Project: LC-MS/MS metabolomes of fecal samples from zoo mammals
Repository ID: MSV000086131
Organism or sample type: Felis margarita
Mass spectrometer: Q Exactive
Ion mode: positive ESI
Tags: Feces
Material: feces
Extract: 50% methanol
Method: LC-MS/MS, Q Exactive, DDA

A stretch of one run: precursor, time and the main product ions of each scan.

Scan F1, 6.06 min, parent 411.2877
81.070,6
93.070,7
95.085,21
107.086,10
109.101,10
121.101,6
135.117,6
145.101,9
147.117,6
157.101,10
159.117,14
163.112,10
169.101,7
171.117,7
183.117,6
185.133,7
187.148,6
197.133,22
199.148,6
211.148,12
225.164,8
239.180,11
249.164,7
251.179,10
253.195,8
265.195,8
267.174,10
269.190,10
283.206,8
347.273,13
351.231,13
357.257,6
365.283,13
375.268,21
393.278,100
411.283,88

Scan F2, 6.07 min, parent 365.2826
69.070,5
93.070,12
95.086,17
107.085,5
109.101,12
119.086,5
123.117,4
133.102,4
145.102,4
147.117,7
149.133,5
157.101,4
159.117,6
161.132,5
163.112,5
169.101,4
171.117,6
183.116,4
185.133,4
187.148,29
189.163,16
199.148,6
201.163,5
213.165,5
229.159,4
239.180,12
251.179,6
265.195,13
269.190,21
283.205,100
295.205,75
301.168,7
305.226,4
322.150,4
328.012,3
347.272,40

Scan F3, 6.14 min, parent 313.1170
57.070,4
76.039,4
84.960,14
102.970,4
115.086,6
189.054,4
199.039,40
217.049,100
226.253,10
235.060,12
240.065,12
272.258,46
277.215,3

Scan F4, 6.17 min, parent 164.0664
82.014,18
100.024,100
105.033,8
115.087,13
118.035,32
121.958,5
123.040,17
123.955,3
131.002,2
132.049,2
141.051,7
149.012,5

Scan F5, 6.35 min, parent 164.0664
82.014,19
100.024,100
105.033,6
115.087,15
118.035,33
121.958,5
123.040,17
123.955,3
131.001,3
132.049,2
141.051,6
149.012,6

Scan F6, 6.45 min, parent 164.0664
82.014,19
100.024,100
105.033,6
115.087,14
118.035,33
121.958,5
123.040,18
123.955,2
131.001,2
141.051,6
149.012,7

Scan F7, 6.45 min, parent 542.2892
67.054,3
109.101,4
117.034,3
148.004,100
252.994,3
263.126,3
271.897,3
381.859,3
416.292,20
417.278,26
542.290,12

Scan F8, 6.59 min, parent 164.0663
82.014,19
100.024,100
105.033,7
115.087,16
118.035,34
121.958,4
123.040,17
123.955,2
131.002,3
132.050,2
141.051,7
149.012,8

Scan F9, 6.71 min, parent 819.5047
429.231,29
447.241,100
465.252,9
470.257,12

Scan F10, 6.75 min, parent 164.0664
82.014,20
100.024,100
105.033,7
115.087,18
118.035,33
121.958,3
123.040,18
123.955,3
131.002,4
132.049,2
141.051,6
149.012,9

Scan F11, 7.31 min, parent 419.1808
65.888,3
90.976,4
122.007,3
128.043,4
192.977,4
243.090,18
261.099,5
319.194,13
336.169,5
337.205,100
355.215,88
378.230,17
419.183,95

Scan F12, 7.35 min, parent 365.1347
56.972,5
62.982,6
137.069,13
184.889,22
213.901,7
264.268,37
265.271,9
266.334,6
326.279,6
365.136,100
